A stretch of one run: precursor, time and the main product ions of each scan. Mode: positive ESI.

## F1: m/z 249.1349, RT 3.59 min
# mass/charge	rel_int
109.064	700
133.968	700
147.051	700
151.108	733
159.077	700
165.058	700
166.068	733
178.081	733
187.138	800
191.094	867
213.185	833
220.091	733
231.114	733
233.117	1000

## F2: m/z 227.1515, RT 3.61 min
# mass/charge	rel_int
105.071	109
121.098	101
123.091	101
127.112	104
135.116	331
145.101	400
149.059	243
150.063	165
153.126	112
163.112	1000
181.124	240
209.117	554
209.153	128
211.097	104

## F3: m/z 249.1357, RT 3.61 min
# mass/charge	rel_int
93.040	807
109.104	742
110.097	742
122.071	774
159.120	710
182.153	742
184.144	742
187.083	1000
189.131	710
205.106	774
208.186	742
211.100	936
214.106	742
236.120	839

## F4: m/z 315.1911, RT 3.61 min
# mass/charge	rel_int
105.033	326
107.049	279
132.104	56
133.065	70
134.069	63
142.063	60
149.060	1000
150.066	149
151.076	72
157.087	105
195.064	67
211.079	72
277.121	86
306.086	63

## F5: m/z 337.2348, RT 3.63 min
# mass/charge	rel_int
104.047	418
106.072	400
111.042	400
139.074	400
163.117	473
169.082	400
169.126	436
187.105	473
194.805	436
196.028	400
213.124	436
235.183	418
255.171	418
335.184	1000

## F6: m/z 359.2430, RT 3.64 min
# mass/charge	rel_int
105.033	248
143.074	68
143.105	76
163.075	1000
193.163	52
201.113	58
215.143	52
251.106	68
280.132	56
341.222	62
343.158	118
344.157	156
357.164	70
357.260	54

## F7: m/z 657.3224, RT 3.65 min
# mass/charge	rel_int
107.050	127
129.102	76
153.052	70
157.063	81
181.049	1000
182.053	137
199.058	129
201.124	68
227.141	75
321.152	71
339.163	124
343.102	315
344.105	85
363.157	192

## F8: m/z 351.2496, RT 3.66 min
# mass/charge	rel_int
93.069	233
152.072	183
165.086	200
183.121	192
195.842	250
201.080	208
235.134	225
237.129	192
245.134	208
256.106	192
299.203	208
333.209	275
349.172	383
349.201	1000

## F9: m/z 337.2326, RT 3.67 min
# mass/charge	rel_int
97.027	488
123.079	558
157.082	558
159.077	1000
181.055	512
213.040	721
217.101	535
223.168	535
257.074	651
257.135	512
257.272	535
270.075	558
285.156	512
335.186	907

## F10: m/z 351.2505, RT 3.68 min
# mass/charge	rel_int
115.011	171
119.085	165
129.055	177
183.105	158
195.098	196
196.090	165
197.126	190
247.087	228
255.111	165
263.102	158
272.097	279
299.193	165
333.187	177
349.199	1000

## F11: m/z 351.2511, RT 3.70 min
# mass/charge	rel_int
95.084	119
116.964	100
157.102	100
163.107	105
175.115	100
247.769	114
263.163	100
267.112	110
272.101	110
291.198	105
305.172	105
315.200	105
349.164	183
349.198	1000

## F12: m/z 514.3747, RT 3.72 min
# mass/charge	rel_int
97.101	153
157.100	157
197.118	128
215.128	1000
216.129	146
327.192	142
347.210	249
426.975	114
479.285	712
480.284	167
497.295	680
498.305	164
511.312	125
512.338	135

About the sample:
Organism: Homo sapiens
MS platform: maXis
Study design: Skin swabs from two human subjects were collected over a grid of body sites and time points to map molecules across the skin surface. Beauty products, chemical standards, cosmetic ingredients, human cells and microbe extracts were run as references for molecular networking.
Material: skin swab
Study: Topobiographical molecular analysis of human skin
